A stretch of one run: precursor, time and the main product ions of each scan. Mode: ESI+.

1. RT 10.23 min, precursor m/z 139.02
strong (>30%): 79.021
medium (5-30%): 61.011 61.040 63.998

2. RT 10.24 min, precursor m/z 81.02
strong (>30%): 65.994 81.017
medium (5-30%): 63.007 64.014
weak (<5%): 64.986

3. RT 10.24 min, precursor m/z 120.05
strong (>30%): 63.998 79.021
medium (5-30%): 61.011
weak (<5%): 62.019

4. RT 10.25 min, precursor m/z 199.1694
strong (>30%): 69.070 111.117
medium (5-30%): 53.003 55.055
weak (<5%): 83.086

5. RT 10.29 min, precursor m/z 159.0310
strong (>30%): 79.021 81.017
medium (5-30%): 61.011 63.007 63.998 65.994

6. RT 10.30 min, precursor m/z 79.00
strong (>30%): 63.998
medium (5-30%): 61.011 62.019
weak (<5%): 62.990

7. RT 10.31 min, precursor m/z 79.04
strong (>30%): 63.998
medium (5-30%): 61.011 62.019
weak (<5%): 62.990

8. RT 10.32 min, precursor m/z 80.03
strong (>30%): 62.014 63.998 64.997 65.001
medium (5-30%): 53.039 62.010 63.018 63.022
weak (<5%): 62.990

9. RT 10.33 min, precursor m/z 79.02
strong (>30%): 63.998 79.021
medium (5-30%): 61.011 62.019
weak (<5%): 62.990

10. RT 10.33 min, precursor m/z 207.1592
strong (>30%): 55.055 57.070 89.060
medium (5-30%): 53.003 83.086 101.096 107.070 130.086

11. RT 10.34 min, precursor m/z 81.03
strong (>30%): 65.994
medium (5-30%): 63.007 64.014
weak (<5%): 64.986

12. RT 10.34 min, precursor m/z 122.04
strong (>30%): 65.994 81.017
medium (5-30%): 63.007
weak (<5%): 64.014

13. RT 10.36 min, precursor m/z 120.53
strong (>30%): 63.998 79.021
medium (5-30%): 61.011 80.025
weak (<5%): 62.019

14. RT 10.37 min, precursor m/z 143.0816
strong (>30%): 80.049 82.065 84.044 108.044 125.071 126.055
medium (5-30%): 53.039 54.034 55.018 56.050 57.034 67.042 70.029 98.060 100.039 143.082
weak (<5%): 55.055 56.965

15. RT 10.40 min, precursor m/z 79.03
strong (>30%): 63.998
medium (5-30%): 61.011 62.019
weak (<5%): 62.990

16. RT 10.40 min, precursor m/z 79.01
strong (>30%): 63.998
medium (5-30%): 61.011 62.019
weak (<5%): 62.990

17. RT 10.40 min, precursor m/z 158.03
strong (>30%): 63.998 79.021 80.025
medium (5-30%): 61.011 62.014 64.997 65.001 80.021

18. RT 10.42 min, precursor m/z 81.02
strong (>30%): 65.994 81.017
medium (5-30%): 63.007 64.014
weak (<5%): 64.986

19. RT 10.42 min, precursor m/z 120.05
strong (>30%): 63.998 79.021
medium (5-30%): 61.011
weak (<5%): 62.019

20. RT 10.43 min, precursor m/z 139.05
strong (>30%): 79.021
medium (5-30%): 61.011 61.040 63.998

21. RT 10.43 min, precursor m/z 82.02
strong (>30%): 65.994 66.997 82.020
medium (5-30%): 64.010 65.018
weak (<5%): 64.986

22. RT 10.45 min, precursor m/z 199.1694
strong (>30%): 69.070 111.117
medium (5-30%): 53.003 55.055
weak (<5%): 83.086

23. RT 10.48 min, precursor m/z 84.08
strong (>30%): 53.003 56.050 84.081
weak (<5%): 53.998

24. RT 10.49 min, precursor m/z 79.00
strong (>30%): 63.998
medium (5-30%): 61.011 62.019
weak (<5%): 62.990

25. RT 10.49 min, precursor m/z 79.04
strong (>30%): 63.998
medium (5-30%): 61.011 62.019
weak (<5%): 62.990

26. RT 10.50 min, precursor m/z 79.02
strong (>30%): 63.998 79.021
medium (5-30%): 61.011 62.019
weak (<5%): 62.990

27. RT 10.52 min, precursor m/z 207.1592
strong (>30%): 57.070 89.060
medium (5-30%): 53.003 55.055 59.049 83.086 101.096 107.070 130.086 133.086

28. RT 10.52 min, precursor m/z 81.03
strong (>30%): 65.994
medium (5-30%): 63.007 64.014
weak (<5%): 64.986

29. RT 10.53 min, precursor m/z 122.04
strong (>30%): 65.994 81.017
medium (5-30%): 63.007
weak (<5%): 64.014

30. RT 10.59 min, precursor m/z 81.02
strong (>30%): 65.994 81.017
medium (5-30%): 63.007 64.015
weak (<5%): 64.986

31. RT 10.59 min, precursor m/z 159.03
strong (>30%): 79.021 81.017
medium (5-30%): 61.011 63.007 63.998 65.994

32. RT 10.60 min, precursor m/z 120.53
strong (>30%): 63.998 79.021
medium (5-30%): 61.011 80.025
weak (<5%): 62.019

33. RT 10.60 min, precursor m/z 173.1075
strong (>30%): 131.061 132.068 173.108
medium (5-30%): 53.003 86.096 106.065 133.076 145.076
weak (<5%): 67.054 79.054 95.002 118.065

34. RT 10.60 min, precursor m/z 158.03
strong (>30%): 63.998 79.021 80.025
medium (5-30%): 61.011 62.014 64.997 65.001 80.021

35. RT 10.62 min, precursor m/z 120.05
strong (>30%): 63.998 79.021
medium (5-30%): 61.011
weak (<5%): 62.019

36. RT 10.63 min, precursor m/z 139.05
strong (>30%): 79.021
medium (5-30%): 61.011 61.040 63.998

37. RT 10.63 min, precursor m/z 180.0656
strong (>30%): 105.034
medium (5-30%): 53.039 95.049
weak (<5%): 51.023

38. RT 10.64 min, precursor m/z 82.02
strong (>30%): 65.994 66.997 82.020
medium (5-30%): 64.010 65.018

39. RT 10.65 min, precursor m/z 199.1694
strong (>30%): 69.070 111.117
medium (5-30%): 53.003 55.055
weak (<5%): 83.085

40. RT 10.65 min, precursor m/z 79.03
strong (>30%): 63.998
medium (5-30%): 61.011 62.019
weak (<5%): 62.990

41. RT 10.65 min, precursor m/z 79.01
strong (>30%): 63.998
medium (5-30%): 61.011 62.019
weak (<5%): 62.990

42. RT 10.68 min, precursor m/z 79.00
strong (>30%): 63.998
medium (5-30%): 61.011 62.019
weak (<5%): 62.990

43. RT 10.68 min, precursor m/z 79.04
strong (>30%): 63.998
medium (5-30%): 61.011 62.019
weak (<5%): 62.990

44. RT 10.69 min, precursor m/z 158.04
strong (>30%): 63.998 79.021 80.025
medium (5-30%): 61.011 62.014 64.997 65.001 80.021

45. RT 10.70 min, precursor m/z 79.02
strong (>30%): 63.998 79.021
medium (5-30%): 61.011 62.019
weak (<5%): 62.990

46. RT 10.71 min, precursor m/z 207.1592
strong (>30%): 57.070 89.060
medium (5-30%): 53.003 55.055 83.085 101.096 107.070 130.086 133.086

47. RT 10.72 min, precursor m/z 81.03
strong (>30%): 65.994
medium (5-30%): 63.007 64.014
weak (<5%): 64.986

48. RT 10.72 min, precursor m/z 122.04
strong (>30%): 65.994 81.017
medium (5-30%): 63.007
weak (<5%): 56.965 64.015

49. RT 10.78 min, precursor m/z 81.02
strong (>30%): 65.994 81.017
medium (5-30%): 63.007 64.014
weak (<5%): 64.986

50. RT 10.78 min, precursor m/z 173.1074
strong (>30%): 131.060 173.107
medium (5-30%): 53.003 79.054 106.065 132.068 133.076 145.076
weak (<5%): 53.039 86.096 117.057

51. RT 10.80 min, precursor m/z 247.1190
strong (>30%): 91.054 118.065 134.060 230.092
medium (5-30%): 54.034 55.018 84.044 89.039 100.039 116.050 117.057 129.066 130.065 144.045 149.072 157.077 185.071 231.077

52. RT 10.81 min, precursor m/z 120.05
strong (>30%): 63.998 79.021
medium (5-30%): 61.011
weak (<5%): 62.019

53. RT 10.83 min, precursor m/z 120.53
strong (>30%): 63.998 79.021
medium (5-30%): 61.011 80.025
weak (<5%): 62.019

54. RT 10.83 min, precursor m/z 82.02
strong (>30%): 65.994 66.997 82.020
medium (5-30%): 64.010 65.018
weak (<5%): 64.986

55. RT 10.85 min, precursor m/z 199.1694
strong (>30%): 69.070 111.117
medium (5-30%): 53.003 55.055
weak (<5%): 83.086

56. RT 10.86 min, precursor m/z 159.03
strong (>30%): 79.021 81.017
medium (5-30%): 61.011 63.007 63.998 65.994

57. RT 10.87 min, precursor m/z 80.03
strong (>30%): 62.014 63.998 64.997 65.001
medium (5-30%): 53.039 62.010 63.018 63.022
weak (<5%): 62.990

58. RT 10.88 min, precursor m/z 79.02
strong (>30%): 63.998 79.021
medium (5-30%): 61.011 62.019
weak (<5%): 62.990

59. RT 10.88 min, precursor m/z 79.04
strong (>30%): 63.998
medium (5-30%): 61.011 62.019
weak (<5%): 62.990

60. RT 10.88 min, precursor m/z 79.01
strong (>30%): 63.998
medium (5-30%): 61.011 62.019
weak (<5%): 62.990

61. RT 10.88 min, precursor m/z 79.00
strong (>30%): 63.998
medium (5-30%): 61.011 62.019
weak (<5%): 62.990

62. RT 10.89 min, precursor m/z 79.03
strong (>30%): 63.998
medium (5-30%): 61.011 62.019
weak (<5%): 62.990

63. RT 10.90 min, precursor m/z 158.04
strong (>30%): 63.998 79.021 80.025
medium (5-30%): 61.011 62.014 64.997 65.001 80.021

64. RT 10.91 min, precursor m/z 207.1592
strong (>30%): 57.070 89.060
medium (5-30%): 53.003 55.055 83.085 101.096 107.070 133.086
weak (<5%): 130.086

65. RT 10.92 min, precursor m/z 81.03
strong (>30%): 65.994
medium (5-30%): 63.007 64.014
weak (<5%): 64.986

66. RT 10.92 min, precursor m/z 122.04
strong (>30%): 65.994 81.017
medium (5-30%): 63.007
weak (<5%): 56.965 64.014

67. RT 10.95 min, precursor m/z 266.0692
strong (>30%): 58.995 74.990 86.006 102.985 177.022 202.017
medium (5-30%): 74.006 85.011 86.990 99.008 114.001 120.995 132.011 138.001 149.027 156.011 174.022 184.006

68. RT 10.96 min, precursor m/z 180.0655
strong (>30%): 53.039 105.034
medium (5-30%): 95.049
weak (<5%): 51.023

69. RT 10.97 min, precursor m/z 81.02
strong (>30%): 65.994 81.017
medium (5-30%): 63.007 64.014
weak (<5%): 64.986

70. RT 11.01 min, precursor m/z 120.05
strong (>30%): 63.998 79.021
medium (5-30%): 61.011
weak (<5%): 62.019

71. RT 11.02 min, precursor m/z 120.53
strong (>30%): 63.998 79.021
medium (5-30%): 61.011 80.025
weak (<5%): 62.019

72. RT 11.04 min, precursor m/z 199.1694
strong (>30%): 69.070
medium (5-30%): 53.003 55.055 111.117
weak (<5%): 83.086

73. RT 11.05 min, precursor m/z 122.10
strong (>30%): 65.994 81.017
medium (5-30%): 63.007 122.096
weak (<5%): 56.965 64.014

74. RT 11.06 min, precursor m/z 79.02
strong (>30%): 63.998 79.021
medium (5-30%): 61.011 62.019
weak (<5%): 62.990

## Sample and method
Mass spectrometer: Q Exactive
Material: metabolite standard mixture 3 (sugars, organic acids, phosphates, nucleotides)
Run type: standard
Method: MS/MS fragmentation, positive mode
Title: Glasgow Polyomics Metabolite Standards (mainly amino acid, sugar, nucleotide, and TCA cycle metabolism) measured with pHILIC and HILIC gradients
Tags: Metabolite Standards, Reference Compounds, Amino acids, Sugars, TCA cycle intermediates, pHILIC
